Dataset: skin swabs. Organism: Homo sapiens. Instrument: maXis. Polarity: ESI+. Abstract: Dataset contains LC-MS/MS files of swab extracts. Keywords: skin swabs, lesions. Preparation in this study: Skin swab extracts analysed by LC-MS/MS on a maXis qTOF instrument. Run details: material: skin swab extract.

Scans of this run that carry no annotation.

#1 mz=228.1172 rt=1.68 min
pic 116.069 / 226, pic 116.086 / 88, pic 141.956 / 111, pic 158.134 / 41, pic 163.937 / 160, pic 168.070 / 122, pic 181.123 / 142, pic 228.120 / 999

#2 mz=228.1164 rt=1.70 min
pic 113.961 / 681, pic 116.071 / 599, pic 141.962 / 999, pic 182.985 / 607, pic 186.960 / 577

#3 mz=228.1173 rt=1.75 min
pic 98.961 / 609, pic 149.068 / 546, pic 186.955 / 999, pic 204.967 / 750, pic 209.187 / 390

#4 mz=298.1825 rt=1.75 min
pic 125.138 / 42, pic 178.224 / 69, pic 208.129 / 311, pic 220.937 / 258, pic 222.104 / 246, pic 224.818 / 73, pic 235.125 / 361, pic 239.228 / 146, pic 253.127 / 999, pic 257.240 / 280,
pic 280.169 / 138

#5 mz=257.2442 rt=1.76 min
pic 103.076 / 270, pic 120.083 / 504, pic 160.926 / 362, pic 239.149 / 999, pic 240.142 / 125, pic 247.136 / 337, pic 257.245 / 400

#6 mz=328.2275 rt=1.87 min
pic 131.882 / 35, pic 177.121 / 164, pic 247.115 / 319, pic 271.135 / 106, pic 283.182 / 999, pic 283.282 / 156, pic 284.188 / 141, pic 306.090 / 154

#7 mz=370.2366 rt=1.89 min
pic 114.093 / 999, pic 153.088 / 795, pic 175.000 / 703, pic 176.124 / 816, pic 242.797 / 652, pic 246.857 / 642, pic 292.174 / 540, pic 321.393 / 184, pic 324.201 / 673, pic 356.408 / 408

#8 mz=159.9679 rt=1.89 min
pic 97.970 / 549, pic 113.964 / 288, pic 141.960 / 999

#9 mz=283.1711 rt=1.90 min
pic 89.061 / 191, pic 133.087 / 136, pic 157.123 / 147, pic 177.083 / 178, pic 179.002 / 74, pic 181.087 / 127, pic 182.983 / 90, pic 195.128 / 149, pic 201.185 / 128, pic 221.135 / 68,
pic 236.155 / 109, pic 254.110 / 138, pic 265.211 / 114, pic 283.173 / 999

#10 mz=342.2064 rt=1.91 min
pic 139.080 / 283, pic 157.085 / 292, pic 175.114 / 219, pic 186.058 / 447, pic 237.910 / 82, pic 251.145 / 164, pic 263.150 / 351, pic 297.154 / 999, pic 298.157 / 342, pic 318.862 / 342,
pic 327.196 / 82, pic 340.248 / 82, pic 342.210 / 342

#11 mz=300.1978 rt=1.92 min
pic 89.056 / 30, pic 151.096 / 45, pic 177.109 / 129, pic 230.009 / 56, pic 240.242 / 55, pic 248.968 / 63, pic 256.787 / 55, pic 257.247 / 111, pic 258.253 / 87, pic 265.077 / 34,
pic 283.179 / 999, pic 284.180 / 240, pic 284.338 / 35, pic 285.173 / 78

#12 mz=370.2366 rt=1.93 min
pic 134.047 / 607, pic 141.101 / 161, pic 158.006 / 161, pic 197.089 / 874, pic 211.142 / 999, pic 220.155 / 999, pic 247.116 / 473, pic 284.821 / 419, pic 322.036 / 803, pic 324.165 / 794,
pic 354.168 / 294, pic 356.194 / 723

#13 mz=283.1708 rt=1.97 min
pic 133.089 / 379, pic 177.112 / 303, pic 189.109 / 144, pic 195.121 / 303, pic 201.873 / 264, pic 231.062 / 226, pic 239.152 / 323, pic 259.051 / 261, pic 283.174 / 999

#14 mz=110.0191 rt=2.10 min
pic 77.998 / 990, pic 83.081 / 999, pic 90.005 / 500, pic 102.033 / 768

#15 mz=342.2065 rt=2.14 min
pic 133.084 / 71, pic 151.035 / 117, pic 167.106 / 174, pic 191.094 / 90, pic 251.152 / 150, pic 279.986 / 136, pic 297.151 / 999, pic 298.159 / 186, pic 299.090 / 164, pic 299.804 / 75,
pic 313.206 / 129, pic 324.210 / 132, pic 340.207 / 317, pic 342.209 / 618

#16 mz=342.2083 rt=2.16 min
pic 103.039 / 75, pic 177.114 / 95, pic 191.091 / 210, pic 195.121 / 67, pic 206.147 / 79, pic 209.107 / 68, pic 251.147 / 92, pic 253.125 / 92, pic 297.156 / 999, pic 299.152 / 78,
pic 302.006 / 66, pic 303.018 / 77, pic 324.211 / 111, pic 342.212 / 948

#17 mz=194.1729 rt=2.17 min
pic 117.964 / 609, pic 123.123 / 742, pic 124.984 / 171, pic 170.970 / 466, pic 175.078 / 999

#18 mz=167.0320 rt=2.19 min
pic 79.055 / 262, pic 123.047 / 216, pic 125.988 / 121, pic 148.124 / 98, pic 149.025 / 109, pic 149.124 / 165, pic 167.036 / 999

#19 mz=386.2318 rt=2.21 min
pic 103.036 / 234, pic 103.062 / 264, pic 130.051 / 199, pic 132.098 / 278, pic 133.098 / 158, pic 174.112 / 260, pic 235.117 / 181, pic 249.160 / 153, pic 341.181 / 999, pic 342.179 / 276,
pic 368.189 / 255, pic 375.706 / 278, pic 384.218 / 155, pic 386.234 / 626

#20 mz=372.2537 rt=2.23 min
pic 116.073 / 46, pic 133.087 / 50, pic 327.202 / 999, pic 328.203 / 99, pic 329.203 / 55, pic 336.204 / 109, pic 336.245 / 51, pic 337.209 / 34, pic 354.214 / 188, pic 355.215 / 100,
pic 372.259 / 864

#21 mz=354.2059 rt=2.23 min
pic 116.071 / 150, pic 142.070 / 86, pic 160.096 / 410, pic 176.124 / 84, pic 204.122 / 999, pic 205.130 / 108, pic 220.154 / 124, pic 241.049 / 93, pic 248.149 / 655, pic 249.157 / 123,
pic 292.183 / 120, pic 326.218 / 227, pic 336.200 / 251, pic 354.210 / 839

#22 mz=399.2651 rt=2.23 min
pic 116.072 / 121, pic 160.092 / 91, pic 190.107 / 89, pic 204.126 / 560, pic 218.104 / 88, pic 221.158 / 90, pic 234.135 / 102, pic 248.149 / 478, pic 249.155 / 94, pic 292.178 / 195,
pic 326.221 / 97, pic 327.224 / 86, pic 354.211 / 999, pic 355.211 / 114

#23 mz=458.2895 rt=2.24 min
pic 132.111 / 40, pic 138.097 / 46, pic 161.097 / 33, pic 176.128 / 41, pic 177.136 / 51, pic 220.156 / 47, pic 221.147 / 41, pic 249.155 / 35, pic 264.181 / 114, pic 308.205 / 87,
pic 309.016 / 40, pic 395.862 / 53, pic 412.981 / 36, pic 458.296 / 999

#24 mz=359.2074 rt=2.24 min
pic 87.047 / 173, pic 103.041 / 613, pic 104.049 / 108, pic 133.085 / 253, pic 207.115 / 113, pic 216.114 / 142, pic 294.196 / 156, pic 295.174 / 103, pic 307.164 / 113, pic 320.223 / 111,
pic 322.185 / 119, pic 341.180 / 999, pic 341.946 / 184, pic 342.183 / 262

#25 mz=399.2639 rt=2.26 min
pic 161.110 / 199, pic 204.126 / 788, pic 220.156 / 171, pic 248.158 / 243, pic 249.154 / 190, pic 282.105 / 211, pic 292.179 / 372, pic 336.196 / 257, pic 354.217 / 999, pic 355.210 / 276,
pic 370.239 / 297, pic 374.404 / 260, pic 380.236 / 302, pic 382.209 / 168

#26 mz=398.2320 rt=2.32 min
pic 144.066 / 412, pic 171.113 / 289, pic 188.129 / 289, pic 194.136 / 261, pic 204.128 / 999, pic 221.110 / 431, pic 248.149 / 737, pic 279.141 / 348, pic 292.177 / 779, pic 354.195 / 440,
pic 354.219 / 838, pic 355.246 / 316, pic 364.035 / 399, pic 370.244 / 408

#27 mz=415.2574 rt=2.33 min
pic 116.073 / 140, pic 132.089 / 90, pic 175.117 / 112, pic 204.124 / 83, pic 218.141 / 102, pic 248.149 / 78, pic 262.167 / 88, pic 292.172 / 81, pic 368.225 / 83, pic 370.248 / 191,
pic 372.216 / 79, pic 380.229 / 199, pic 398.237 / 999, pic 399.239 / 151

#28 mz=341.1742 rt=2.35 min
pic 89.059 / 432, pic 103.041 / 999, pic 131.072 / 324, pic 133.087 / 438, pic 134.088 / 243, pic 163.093 / 332, pic 175.097 / 519, pic 177.116 / 208, pic 226.094 / 208, pic 283.257 / 243,
pic 297.188 / 198, pic 298.187 / 256, pic 326.030 / 192, pic 327.199 / 248

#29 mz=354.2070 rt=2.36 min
pic 109.060 / 491, pic 136.078 / 572, pic 168.103 / 566, pic 177.074 / 289, pic 243.106 / 549, pic 248.136 / 462, pic 254.132 / 329, pic 282.191 / 219, pic 283.168 / 324, pic 308.166 / 387,
pic 312.998 / 387, pic 324.226 / 462, pic 326.217 / 999, pic 327.274 / 214

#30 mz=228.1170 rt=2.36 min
pic 93.129 / 16, pic 110.075 / 46, pic 128.949 / 83, pic 136.953 / 59, pic 141.962 / 59, pic 145.928 / 145, pic 173.143 / 89, pic 183.103 / 59, pic 204.969 / 83, pic 211.095 / 59,
pic 228.121 / 999

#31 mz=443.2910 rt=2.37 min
pic 114.091 / 52, pic 116.072 / 117, pic 160.099 / 60, pic 204.125 / 96, pic 248.147 / 166, pic 249.154 / 49, pic 264.189 / 36, pic 292.176 / 146, pic 336.199 / 36, pic 336.219 / 34,
pic 370.242 / 69, pic 380.230 / 45, pic 398.237 / 999, pic 399.245 / 216

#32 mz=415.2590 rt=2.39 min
pic 103.037 / 66, pic 176.131 / 108, pic 177.109 / 85, pic 204.124 / 166, pic 221.135 / 70, pic 292.187 / 95, pic 368.224 / 210, pic 370.241 / 121, pic 371.228 / 805, pic 372.220 / 120,
pic 380.227 / 123, pic 398.238 / 999, pic 399.236 / 66, pic 412.250 / 74

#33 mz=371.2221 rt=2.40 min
pic 86.061 / 126, pic 89.062 / 222, pic 91.078 / 93, pic 130.088 / 121, pic 133.085 / 843, pic 162.944 / 102, pic 177.113 / 999, pic 180.127 / 96, pic 222.915 / 106, pic 246.962 / 95,
pic 263.158 / 97, pic 327.206 / 117, pic 354.215 / 171, pic 355.172 / 113

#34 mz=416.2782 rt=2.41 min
pic 103.036 / 38, pic 133.084 / 141, pic 177.111 / 82, pic 204.122 / 71, pic 221.140 / 46, pic 369.221 / 36, pic 370.236 / 39, pic 371.230 / 999, pic 372.237 / 199, pic 373.230 / 61,
pic 398.238 / 266, pic 399.190 / 35, pic 399.243 / 51, pic 414.290 / 40

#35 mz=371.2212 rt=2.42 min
pic 89.062 / 627, pic 131.069 / 109, pic 132.058 / 101, pic 133.086 / 999, pic 177.112 / 566, pic 178.117 / 198, pic 179.126 / 123, pic 219.122 / 93, pic 221.141 / 96, pic 227.127 / 137,
pic 265.162 / 247, pic 283.177 / 174, pic 320.091 / 130, pic 350.942 / 92

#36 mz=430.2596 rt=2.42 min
pic 218.135 / 320, pic 219.141 / 250, pic 228.121 / 380, pic 245.115 / 121, pic 279.166 / 124, pic 338.218 / 180, pic 384.227 / 184, pic 385.213 / 383, pic 412.216 / 306, pic 412.258 / 178,
pic 413.224 / 188, pic 414.241 / 159, pic 428.249 / 175, pic 430.262 / 999

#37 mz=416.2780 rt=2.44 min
pic 89.060 / 41, pic 131.066 / 37, pic 133.087 / 96, pic 221.138 / 145, pic 239.149 / 62, pic 265.164 / 78, pic 283.180 / 40, pic 308.071 / 42, pic 353.205 / 39, pic 371.227 / 999,
pic 372.234 / 365, pic 398.231 / 272, pic 399.191 / 57, pic 399.240 / 79

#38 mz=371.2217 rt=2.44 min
pic 87.038 / 59, pic 89.060 / 408, pic 90.065 / 70, pic 133.089 / 409, pic 175.120 / 70, pic 177.113 / 578, pic 221.137 / 120, pic 221.980 / 59, pic 263.153 / 124, pic 268.267 / 56,
pic 283.170 / 98, pic 350.076 / 53, pic 369.158 / 74, pic 371.227 / 999

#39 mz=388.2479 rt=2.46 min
pic 89.061 / 47, pic 133.087 / 119, pic 177.112 / 61, pic 371.228 / 999, pic 372.229 / 164, pic 373.233 / 32, pic 388.254 / 344

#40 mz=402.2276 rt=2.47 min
pic 103.034 / 112, pic 133.091 / 316, pic 177.116 / 219, pic 180.057 / 103, pic 213.132 / 106, pic 219.124 / 94, pic 265.163 / 98, pic 331.124 / 117, pic 339.200 / 151, pic 369.201 / 106,
pic 385.206 / 999, pic 386.222 / 303, pic 400.210 / 91, pic 402.230 / 278

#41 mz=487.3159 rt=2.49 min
pic 116.072 / 36, pic 129.106 / 30, pic 160.097 / 126, pic 160.122 / 36, pic 204.124 / 270, pic 205.127 / 39, pic 248.150 / 127, pic 249.148 / 32, pic 264.181 / 32, pic 292.175 / 131,
pic 336.199 / 62, pic 414.266 / 55, pic 442.266 / 999, pic 443.271 / 187

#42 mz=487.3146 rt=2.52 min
pic 160.096 / 99, pic 175.120 / 82, pic 204.127 / 102, pic 220.157 / 76, pic 248.150 / 313, pic 292.175 / 226, pic 411.666 / 38, pic 414.266 / 43, pic 442.266 / 999, pic 442.417 / 46,
pic 443.263 / 285, pic 444.277 / 37, pic 445.271 / 38, pic 472.277 / 158

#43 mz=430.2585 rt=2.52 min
pic 133.933 / 289, pic 200.129 / 327, pic 215.983 / 258, pic 228.119 / 682, pic 332.180 / 223, pic 373.878 / 226, pic 385.215 / 794, pic 386.213 / 265, pic 388.242 / 348, pic 412.262 / 714,
pic 415.263 / 397, pic 416.268 / 271, pic 428.220 / 251, pic 430.260 / 999

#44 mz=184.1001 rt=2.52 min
pic 95.049 / 39, pic 97.971 / 43, pic 116.074 / 50, pic 130.101 / 47, pic 135.045 / 103, pic 141.960 / 89, pic 151.039 / 352, pic 152.044 / 80, pic 158.096 / 53, pic 159.967 / 49,
pic 175.120 / 999, pic 176.119 / 151

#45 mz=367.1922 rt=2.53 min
pic 116.072 / 32, pic 158.095 / 38, pic 172.133 / 40, pic 175.120 / 999, pic 176.121 / 67, pic 351.190 / 39

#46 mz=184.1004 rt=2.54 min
pic 113.965 / 81, pic 114.107 / 46, pic 114.964 / 62, pic 116.072 / 103, pic 141.959 / 140, pic 147.948 / 54, pic 151.039 / 222, pic 152.043 / 60, pic 158.093 / 50, pic 159.973 / 85,
pic 160.973 / 92, pic 165.057 / 152, pic 166.060 / 52, pic 175.119 / 999

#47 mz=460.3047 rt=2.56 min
pic 89.061 / 31, pic 133.087 / 66, pic 177.115 / 43, pic 219.141 / 12, pic 304.960 / 14, pic 327.203 / 11, pic 363.706 / 12, pic 371.233 / 11, pic 415.253 / 284, pic 416.267 / 23,
pic 417.256 / 16, pic 442.263 / 23, pic 443.263 / 22, pic 460.311 / 999

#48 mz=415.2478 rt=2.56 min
pic 89.061 / 259, pic 100.079 / 43, pic 133.087 / 690, pic 134.088 / 52, pic 177.115 / 499, pic 221.141 / 192, pic 228.121 / 67, pic 265.168 / 46, pic 283.180 / 65, pic 284.169 / 44,
pic 327.208 / 104, pic 397.252 / 66, pic 399.247 / 61, pic 415.253 / 999

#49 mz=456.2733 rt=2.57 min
pic 174.095 / 271, pic 174.112 / 482, pic 218.137 / 999, pic 262.169 / 826, pic 263.169 / 393, pic 306.193 / 905, pic 307.189 / 482, pic 350.212 / 815, pic 394.247 / 194, pic 438.288 / 335,
pic 439.286 / 196, pic 442.256 / 444, pic 453.205 / 316, pic 456.278 / 813

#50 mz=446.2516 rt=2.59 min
pic 87.046 / 143, pic 103.042 / 124, pic 131.083 / 60, pic 177.113 / 84, pic 191.094 / 79, pic 230.096 / 61, pic 259.024 / 56, pic 332.079 / 63, pic 341.192 / 61, pic 415.255 / 85,
pic 416.255 / 63, pic 429.236 / 999, pic 430.231 / 247, pic 431.251 / 89

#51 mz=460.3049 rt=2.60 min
pic 89.059 / 27, pic 133.086 / 44, pic 175.095 / 17, pic 177.116 / 38, pic 221.141 / 31, pic 397.206 / 31, pic 414.270 / 33, pic 415.253 / 239, pic 416.263 / 40, pic 417.252 / 27,
pic 442.263 / 191, pic 443.211 / 21, pic 443.272 / 47, pic 460.310 / 999

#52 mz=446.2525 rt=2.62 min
pic 103.041 / 156, pic 133.087 / 65, pic 147.065 / 33, pic 177.111 / 41, pic 191.087 / 31, pic 235.116 / 108, pic 279.139 / 32, pic 383.227 / 38, pic 411.222 / 59, pic 429.233 / 999,
pic 430.233 / 185

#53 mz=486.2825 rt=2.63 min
pic 162.103 / 68, pic 204.127 / 87, pic 208.935 / 76, pic 232.117 / 72, pic 248.150 / 272, pic 292.174 / 181, pic 336.211 / 152, pic 371.226 / 77, pic 380.235 / 159, pic 424.266 / 70,
pic 442.269 / 141, pic 443.204 / 81, pic 443.256 / 80, pic 486.288 / 999

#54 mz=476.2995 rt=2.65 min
pic 89.063 / 56, pic 133.087 / 212, pic 177.112 / 156, pic 309.191 / 41, pic 459.279 / 999, pic 459.363 / 34, pic 460.285 / 254, pic 461.286 / 44, pic 474.292 / 79, pic 476.305 / 939

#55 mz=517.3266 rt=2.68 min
pic 103.043 / 126, pic 174.113 / 232, pic 218.139 / 287, pic 262.165 / 634, pic 263.165 / 233, pic 306.190 / 430, pic 307.201 / 144, pic 350.220 / 643, pic 394.240 / 532, pic 396.259 / 100,
pic 438.271 / 172, pic 482.295 / 188, pic 500.309 / 999, pic 501.308 / 351

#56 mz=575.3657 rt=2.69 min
pic 160.097 / 70, pic 204.121 / 134, pic 248.149 / 136, pic 292.175 / 329, pic 336.204 / 199, pic 380.236 / 133, pic 424.259 / 133, pic 516.257 / 60, pic 530.316 / 999, pic 530.443 / 60,
pic 531.322 / 220, pic 532.332 / 70, pic 560.326 / 80, pic 575.368 / 70

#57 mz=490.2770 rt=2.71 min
pic 89.061 / 146, pic 100.074 / 152, pic 103.039 / 119, pic 133.089 / 485, pic 175.091 / 121, pic 177.106 / 205, pic 221.129 / 103, pic 420.210 / 98, pic 455.252 / 150, pic 473.257 / 718,
pic 474.265 / 271, pic 484.303 / 105, pic 488.353 / 117, pic 490.283 / 999

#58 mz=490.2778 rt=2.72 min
pic 103.040 / 240, pic 133.087 / 183, pic 161.093 / 54, pic 175.098 / 70, pic 177.114 / 69, pic 189.132 / 49, pic 191.089 / 128, pic 214.124 / 54, pic 219.123 / 79, pic 323.177 / 70,
pic 389.690 / 68, pic 455.241 / 50, pic 473.259 / 999, pic 474.268 / 126

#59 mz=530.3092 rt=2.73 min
pic 160.098 / 366, pic 204.126 / 172, pic 292.173 / 999, pic 336.201 / 482, pic 337.214 / 148, pic 371.071 / 140, pic 380.232 / 358, pic 396.290 / 132, pic 424.251 / 138, pic 425.254 / 140,
pic 450.018 / 132, pic 470.235 / 130, pic 486.289 / 251, pic 514.287 / 133

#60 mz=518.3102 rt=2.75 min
pic 86.057 / 160, pic 89.062 / 181, pic 90.063 / 199, pic 133.091 / 261, pic 140.075 / 156, pic 222.142 / 169, pic 281.164 / 192, pic 371.226 / 192, pic 414.174 / 167, pic 427.264 / 170,
pic 500.305 / 290, pic 503.315 / 999, pic 504.300 / 250, pic 518.317 / 854
